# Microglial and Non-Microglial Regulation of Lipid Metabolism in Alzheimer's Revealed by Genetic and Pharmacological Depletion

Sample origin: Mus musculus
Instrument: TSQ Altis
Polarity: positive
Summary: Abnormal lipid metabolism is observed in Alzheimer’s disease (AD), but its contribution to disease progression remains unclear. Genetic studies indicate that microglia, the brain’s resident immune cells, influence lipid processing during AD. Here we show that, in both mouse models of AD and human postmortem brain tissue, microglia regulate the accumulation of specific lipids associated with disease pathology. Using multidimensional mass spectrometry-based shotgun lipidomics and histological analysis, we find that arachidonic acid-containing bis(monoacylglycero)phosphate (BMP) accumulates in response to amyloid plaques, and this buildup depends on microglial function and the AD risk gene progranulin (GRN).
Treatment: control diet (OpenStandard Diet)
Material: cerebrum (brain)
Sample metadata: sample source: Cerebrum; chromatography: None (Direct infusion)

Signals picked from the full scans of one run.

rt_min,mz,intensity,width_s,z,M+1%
6.17,872.6,3.8e5,331,-,-
6.17,949.6,3.5e5,34,1,84
6.17,943.7,3.0e5,41,-,-
6.17,941.8,2.9e5,28,-,-
6.17,952.0,2.8e5,14,-,-
6.17,906.9,2.8e5,12,-,-
6.19,922.5,3.1e5,23,-,-
6.19,637.6,2.8e5,21,-,-
6.20,731.5,6.9e5,503,-,-
6.20,826.8,4.8e5,6,-,-
6.20,711.3,4.6e5,9,-,-
6.20,825.1,3.3e5,10,-,-
6.20,970.9,3.0e5,39,-,-
6.20,945.7,2.9e5,41,-,-
6.21,603.4,4.8e5,51,-,-
6.21,727.6,3.9e5,27,-,-
6.21,909.6,3.2e5,52,-,-
6.21,932.6,2.9e5,323,-,-
6.23,913.4,5.4e5,6,-,-
6.23,876.5,3.9e5,73,-,-
6.23,974.3,3.1e5,16,-,-
6.24,691.8,4.1e5,6,-,-
6.24,888.3,3.9e5,10,-,-
6.24,878.3,3.3e5,8,-,-
6.24,952.6,3.1e5,363,-,-
6.24,938.2,3.0e5,14,-,-
6.25,962.6,3.1e5,14,-,-
6.27,908.6,3.3e5,82,-,-
6.27,948.5,3.1e5,35,-,-
6.28,645.5,3.8e5,389,-,-
6.28,906.6,3.7e5,42,1,81
6.28,910.8,3.4e5,16,-,-
6.28,867.6,3.3e5,40,-,-
6.28,873.6,3.2e5,51,-,-
6.28,661.5,3.0e5,423,-,-
6.29,728.6,3.5e5,58,-,-
6.29,934.5,3.0e5,46,-,-
6.29,986.7,2.9e5,44,-,-
6.29,921.7,2.8e5,21,1,91
6.32,896.7,4.1e5,7,-,-
6.32,938.6,3.6e5,167,1,81
6.33,956.8,2.9e5,13,1,81
6.35,826.6,6.2e5,360,1,76
6.35,954.4,3.1e5,29,1,85
6.36,897.6,4.3e5,42,-,-
6.36,688.9,4.2e5,18,-,-
6.36,936.2,2.9e5,14,-,-
6.37,872.6,3.8e5,25,-,-
6.37,911.7,3.2e5,23,-,-
6.37,880.3,2.8e5,7,-,-
6.37,925.8,2.8e5,21,-,-
6.39,914.8,5.5e5,45,-,-
6.40,882.6,4.2e5,45,-,-
6.40,895.9,2.9e5,5,-,-
6.40,907.4,2.8e5,22,-,-
6.40,906.1,2.8e5,10,-,-
6.41,631.5,5.5e5,707,-,-
6.43,687.5,4.0e5,238,-,-
6.43,717.5,4.0e5,26,-,-
6.43,885.7,3.4e5,18,-,-
6.43,903.5,3.0e5,183,-,-
6.44,889.6,3.5e5,212,-,-
6.44,940.6,3.4e5,33,-,-
6.45,896.6,4.1e5,75,-,-
6.45,904.4,3.2e5,38,-,-
6.45,881.6,3.1e5,71,-,-
6.45,633.0,2.9e5,11,-,-
6.45,869.3,2.9e5,6,-,-
6.45,992.3,2.9e5,12,-,-
6.45,916.9,2.8e5,20,-,-
6.47,908.3,3.4e5,19,-,-
6.47,930.2,3.2e5,30,-,-
6.47,910.5,2.9e5,11,-,-
6.47,942.0,2.9e5,8,-,-
6.48,746.5,1.4e6,87,-,-
6.48,733.6,5.3e5,200,-,-
6.49,852.6,4.7e5,190,-,-
6.49,891.4,3.1e5,13,-,-
6.51,720.5,3.1e5,207,-,-
6.51,977.1,2.8e5,7,-,-
6.52,846.6,5.9e5,437,-,-
6.52,721.3,3.3e5,17,-,-
6.52,918.6,3.2e5,186,-,-
6.52,687.1,2.8e5,22,-,-
6.53,711.5,7.4e5,55,-,-
6.53,912.8,3.6e5,6,-,-
6.53,690.3,3.3e5,19,-,-
6.53,893.0,3.1e5,8,1,77
6.55,914.1,3.4e5,7,-,-
6.55,939.6,3.1e5,206,-,-
6.55,923.5,3.0e5,23,-,-
6.55,715.6,3.0e5,47,-,-
6.57,744.8,3.0e5,5,-,-
6.57,964.6,2.8e5,22,-,-
6.59,874.6,3.7e5,345,-,-
6.61,869.7,4.2e5,38,-,-
6.61,866.6,4.0e5,24,1,85
6.61,716.2,2.9e5,164,-,-
6.63,689.6,3.3e5,17,-,-
6.63,857.4,3.2e5,7,-,-
6.63,933.3,2.8e5,75,-,-
6.63,982.5,2.8e5,38,-,-
6.64,895.6,3.4e5,36,-,-
6.65,886.8,3.3e5,6,-,-
6.69,888.7,4.0e5,202,-,-
6.69,868.2,3.0e5,5,-,-
6.69,921.7,2.8e5,13,-,-
6.71,989.7,2.9e5,12,-,-
6.72,934.7,3.4e5,178,-,-
6.72,946.5,3.3e5,51,-,-
6.72,940.6,3.1e5,14,-,-
6.72,972.7,2.8e5,54,-,-
6.73,748.8,6.5e5,17,-,-
6.73,912.4,3.6e5,181,-,-
6.73,920.6,2.9e5,54,-,-
6.73,994.2,2.8e5,12,-,-
6.75,730.5,6.8e5,342,-,-
6.75,721.5,3.4e5,19,-,-
6.75,901.6,3.3e5,354,-,-
6.75,880.3,3.2e5,19,-,-
6.75,719.7,3.2e5,7,-,-
6.75,948.8,3.1e5,14,-,-
6.76,896.9,3.4e5,5,-,-
6.76,944.7,3.2e5,66,1,76
6.76,947.1,3.0e5,139,-,-
6.76,615.6,2.9e5,8,-,-
6.76,617.3,2.9e5,168,-,-
6.76,921.5,2.9e5,179,-,-
6.77,879.6,3.3e5,75,-,-
6.77,871.4,3.0e5,6,-,-
6.79,911.7,3.5e5,362,-,-
6.80,688.3,3.0e5,10,-,-
6.80,942.2,2.8e5,153,-,-
6.81,691.5,4.0e5,30,-,-
6.81,751.9,3.8e5,3,-,-
6.81,718.4,3.5e5,144,-,-
6.83,720.8,3.1e5,158,-,-
6.83,922.3,2.9e5,22,-,-
6.84,960.5,3.1e5,55,-,-
6.84,690.1,3.0e5,148,-,-
6.84,950.5,2.9e5,11,1,81
6.84,884.9,2.9e5,13,-,-
6.84,928.7,2.9e5,180,-,-
6.84,895.4,2.9e5,11,-,-
6.85,906.1,3.0e5,10,-,-
6.87,601.2,3.2e5,14,-,-
6.88,731.9,4.9e5,7,1,59
6.88,647.2,3.2e5,135,-,-
6.88,874.3,2.8e5,134,-,-
6.88,962.9,2.8e5,6,1,75
6.88,718.9,2.8e5,9,-,-
6.89,961.5,3.2e5,19,-,-
6.89,954.7,2.9e5,170,-,-
6.91,880.6,3.7e5,224,-,-
6.91,719.5,3.2e5,186,-,-
6.91,943.0,2.9e5,19,-,-
6.92,750.4,9.1e5,186,-,-
6.92,621.0,3.6e5,141,-,-
6.92,690.6,3.4e5,152,-,-
6.92,926.6,3.2e5,236,-,-
6.92,895.1,2.8e5,6,-,-
6.93,603.4,4.8e5,358,-,-
6.93,882.7,4.1e5,148,-,-
6.95,651.2,2.9e5,132,-,-
6.96,858.6,4.8e5,225,-,-
6.96,910.6,3.7e5,159,-,-
6.96,717.5,3.6e5,149,-,-
6.96,938.1,3.1e5,9,-,-
6.97,872.9,3.6e5,129,-,-
6.97,894.5,3.5e5,225,1,79
6.97,888.4,3.4e5,135,-,-
6.97,721.5,3.4e5,168,-,-
6.97,906.6,3.3e5,328,-,-
6.99,978.8,2.9e5,181,-,-
9.02,876.6,4.1e5,332,-,-
9.02,691.7,3.1e5,134,-,-
9.02,890.7,3.0e5,190,-,-
9.04,751.5,6.7e5,160,-,-
9.04,866.6,4.1e5,174,-,-
9.07,461.2,4.3e5,60,-,-
9.07,491.3,4.0e5,60,-,-
9.07,883.6,3.6e5,235,-,-
9.07,463.2,3.2e5,60,-,-
9.07,645.3,3.0e5,130,-,-
9.07,477.2,2.9e5,60,-,-
9.07,981.4,2.8e5,151,-,-
9.09,365.1,2.8e6,60,-,-
9.09,710.2,9.5e5,127,-,-
9.09,359.2,4.5e5,60,-,-
9.09,367.1,3.1e5,60,-,-
9.09,906.3,2.8e5,134,-,-
9.11,421.2,6.5e5,60,-,-
9.11,896.5,3.9e5,155,-,-
9.11,712.0,3.7e5,17,-,-
9.11,487.3,3.5e5,60,-,-
9.11,688.5,3.5e5,149,-,-
9.11,744.9,3.4e5,128,-,-
9.11,868.8,2.9e5,142,-,-
9.11,633.5,2.9e5,344,-,-
9.13,373.1,3.2e5,60,-,-
9.13,950.7,3.0e5,140,-,-
9.15,944.6,2.8e5,331,-,-
9.17,393.2,7.1e5,60,-,-
9.17,891.7,3.1e5,145,-,-
9.17,968.4,3.0e5,166,-,-
9.20,351.2,1.2e6,60,-,-
9.20,364.3,1.2e6,60,-,-
9.20,489.3,3.1e5,60,-,-
9.20,652.5,2.8e5,348,-,-
9.20,501.2,2.8e5,209,-,-
9.22,909.7,2.8e5,170,-,-
9.26,902.6,3.2e5,309,-,-
9.26,691.7,3.2e5,9,-,-
9.26,945.6,3.0e5,313,-,-
9.26,705.6,2.8e5,22,-,-
9.28,471.2,3.2e5,60,-,-
9.31,745.2,4.0e5,34,-,-
9.37,447.2,3.7e5,60,-,-
9.37,858.9,3.1e5,20,-,-
9.41,745.7,6.4e5,20,-,-
9.41,599.3,3.6e5,23,-,-
9.41,953.6,3.0e5,16,-,-
9.44,377.2,1.6e6,60,-,-
9.44,369.2,5.4e5,60,1,28
9.44,601.4,4.6e5,314,-,-
9.44,427.2,3.6e5,60,-,-
9.44,357.1,2.8e5,60,-,-
9.46,379.2,5.2e5,60,-,-
9.46,375.1,4.6e5,60,-,-
9.46,896.8,3.9e5,20,-,-
9.46,391.2,3.8e5,60,-,-
9.46,893.5,3.0e5,179,-,-
9.46,403.2,3.0e5,60,-,-
9.46,381.1,2.9e5,60,-,-
9.48,746.8,1.1e6,9,-,-
9.48,362.2,3.8e5,60,-,-
9.48,924.7,3.0e5,21,-,-
9.50,363.2,3.9e6,60,-,-
9.50,411.2,3.6e5,60,-,-
9.50,409.2,3.5e5,60,-,-
9.50,718.5,3.2e5,20,-,-
9.50,439.2,3.0e5,60,-,-
9.52,599.0,4.5e5,34,-,-
9.52,691.3,4.4e5,342,-,-
9.52,717.6,3.9e5,38,-,-
9.52,938.4,3.0e5,39,-,-
9.52,558.4,2.9e5,55,-,-
9.54,729.3,3.5e5,151,-,-
9.54,378.2,3.5e5,60,-,-
9.54,601.6,3.0e5,13,-,-
9.54,940.5,2.9e5,12,-,-
9.54,973.7,2.8e5,219,1,82
9.57,688.1,3.3e5,31,-,-
9.57,407.2,2.8e5,60,-,-
9.61,946.5,2.9e5,26,-,-
9.61,912.3,2.8e5,29,-,-
9.63,731.6,6.6e5,182,-,-
9.63,745.6,3.6e5,26,-,-
9.63,943.6,3.0e5,169,-,-
9.63,689.5,2.8e5,14,-,-
9.65,599.1,4.3e5,14,-,-
9.65,863.7,3.1e5,16,-,-
9.67,914.0,5.6e5,26,-,-
9.70,451.1,3.9e5,60,-,-
9.70,677.5,3.0e5,153,-,-
9.72,366.1,5.7e5,60,-,-
9.72,892.4,3.1e5,21,-,-
9.74,891.5,3.0e5,163,-,-
9.74,690.1,2.9e5,42,-,-
9.76,884.8,3.5e5,13,-,-
9.76,948.7,2.8e5,18,-,-
9.78,425.2,7.8e5,60,-,-
9.78,732.5,6.0e5,251,-,-
9.78,629.6,3.3e5,30,-,-
9.78,383.1,3.1e5,60,-,-
9.78,559.2,3.0e5,12,-,-
9.78,932.6,3.0e5,156,-,-
9.78,916.8,2.9e5,177,-,-
9.80,600.3,3.1e5,161,-,-
9.80,445.2,3.0e5,60,-,-
9.80,978.6,2.9e5,182,-,-
9.83,888.5,3.8e5,186,-,-
9.83,647.7,3.0e5,150,-,-
9.85,355.2,4.6e5,60,-,-
9.85,361.2,3.8e5,60,-,-
9.85,718.1,3.7e5,9,-,-
9.85,603.2,3.1e5,8,-,-
9.85,721.0,3.0e5,14,-,-
9.87,866.5,3.7e5,162,-,-
9.87,922.6,3.0e5,344,-,-
9.89,710.2,1.0e6,13,-,-
9.89,529.2,3.2e5,181,-,-
9.89,903.7,2.8e5,175,-,-
9.91,711.7,5.1e5,13,-,-
9.91,579.4,5.0e5,153,-,-
9.91,744.6,4.0e5,157,-,-
9.91,895.4,3.2e5,318,-,-
9.91,880.1,3.0e5,134,-,-
9.91,947.7,2.9e5,145,-,-
9.93,350.2,4.9e6,60,-,-
9.93,405.2,4.5e5,60,-,-
9.93,892.7,3.2e5,171,-,-
9.93,545.4,3.2e5,217,-,-
9.93,960.4,2.8e5,161,-,-
9.96,691.6,3.4e5,135,-,-
9.96,912.8,3.3e5,158,-,-
9.96,433.2,3.2e5,60,-,-
9.96,719.4,3.1e5,22,-,-
9.96,867.2,3.0e5,142,-,-
9.96,465.2,2.9e5,60,-,-
9.96,639.4,2.9e5,163,-,-
9.96,714.5,2.9e5,177,-,-
9.98,397.2,7.4e5,60,-,-
9.98,728.1,3.6e5,133,-,-
9.98,467.2,3.2e5,60,-,-
9.98,729.6,3.2e5,162,-,-
9.98,706.5,2.9e5,391,-,-
10.00,746.9,9.0e5,128,-,-
10.00,750.8,5.3e5,139,-,-
10.00,688.7,3.4e5,168,-,-
10.00,705.5,3.3e5,326,-,-
10.00,595.0,3.2e5,142,-,-
10.00,986.6,2.8e5,143,-,-
10.02,864.3,5.2e5,138,-,-
12.03,879.8,2.8e5,145,-,-
12.06,719.1,3.0e5,6,-,-
12.08,572.8,3.4e5,7,-,-
12.08,857.9,3.0e5,5,-,-
12.08,869.8,2.8e5,130,-,-
12.08,893.0,2.8e5,11,-,-
12.09,828.7,6.2e5,6,-,-
12.11,732.8,3.3e5,5,-,-
12.11,935.7,2.9e5,10,-,-
12.11,881.8,2.9e5,13,-,-
12.11,858.8,2.8e5,129,-,-
12.13,575.0,3.3e5,11,-,-
12.14,720.5,3.1e5,180,-,-
12.14,894.8,2.9e5,8,-,-
12.14,604.7,2.9e5,131,-,-
12.16,732.5,5.7e5,36,-,-
12.16,937.6,3.0e5,14,-,-
12.16,883.5,3.0e5,164,-,-
12.16,954.5,2.9e5,163,-,-
12.16,950.9,2.8e5,12,-,-
12.16,908.6,2.8e5,176,1,78
12.18,721.1,3.3e5,12,-,-
12.18,912.7,3.0e5,54,-,-
12.19,878.9,2.9e5,11,-,-
12.21,593.3,3.0e5,199,-,-
12.23,690.1,2.8e5,32,-,-
12.24,872.4,3.4e5,17,-,-
12.29,691.1,3.3e5,9,-,-
12.29,593.4,3.1e5,27,-,-
12.29,879.4,2.8e5,17,-,-
12.31,903.3,3.0e5,35,-,-
12.33,601.3,3.8e5,160,-,-
12.33,718.0,3.1e5,22,-,-
12.33,869.8,3.0e5,7,-,-
12.33,866.8,2.8e5,9,-,-
12.34,728.3,3.2e5,17,-,-
12.34,890.8,3.1e5,20,-,-
12.38,897.3,3.1e5,23,-,-
12.39,896.9,2.8e5,12,-,-
12.41,598.8,3.8e5,18,-,-
12.41,864.2,3.7e5,9,-,-
12.43,707.7,4.0e5,7,-,-
12.43,892.5,2.8e5,13,-,-
12.44,746.7,1.4e6,29,-,-
12.44,750.8,8.6e5,17,-,-
12.46,894.6,2.8e5,17,-,-
12.48,717.3,3.3e5,30,-,-
12.48,891.7,2.8e5,24,-,-
12.51,624.7,3.0e5,11,-,-
12.51,943.5,2.8e5,14,-,-
12.53,884.1,3.2e5,28,-,-
12.54,916.2,3.0e5,13,-,-
12.58,896.1,3.2e5,13,-,-
12.59,843.5,3.3e5,17,-,-
12.63,530.6,2.8e5,10,-,-
12.63,866.1,2.8e5,7,-,-
12.64,965.6,2.8e5,19,1,84
12.68,603.5,3.5e5,33,-,-
12.68,896.9,3.1e5,11,-,-
12.68,637.1,3.0e5,31,-,-
12.68,883.7,2.9e5,25,-,-
12.68,913.1,2.9e5,9,-,-
12.69,913.6,4.2e5,7,-,-
12.69,717.7,3.2e5,15,-,-
12.71,749.0,9.1e5,8,-,-
12.71,716.8,2.9e5,7,-,-
12.73,990.4,2.9e5,39,-,-
12.74,825.8,3.9e5,11,1,80
12.74,894.4,2.8e5,10,-,-
12.78,938.3,3.1e5,193,-,-
12.83,884.3,3.1e5,10,-,-
12.83,891.3,2.9e5,18,-,-
12.84,667.1,3.1e5,13,-,-
12.89,892.8,3.3e5,8,-,-
12.91,870.8,3.7e5,8,-,-
12.93,852.2,3.4e5,8,-,-
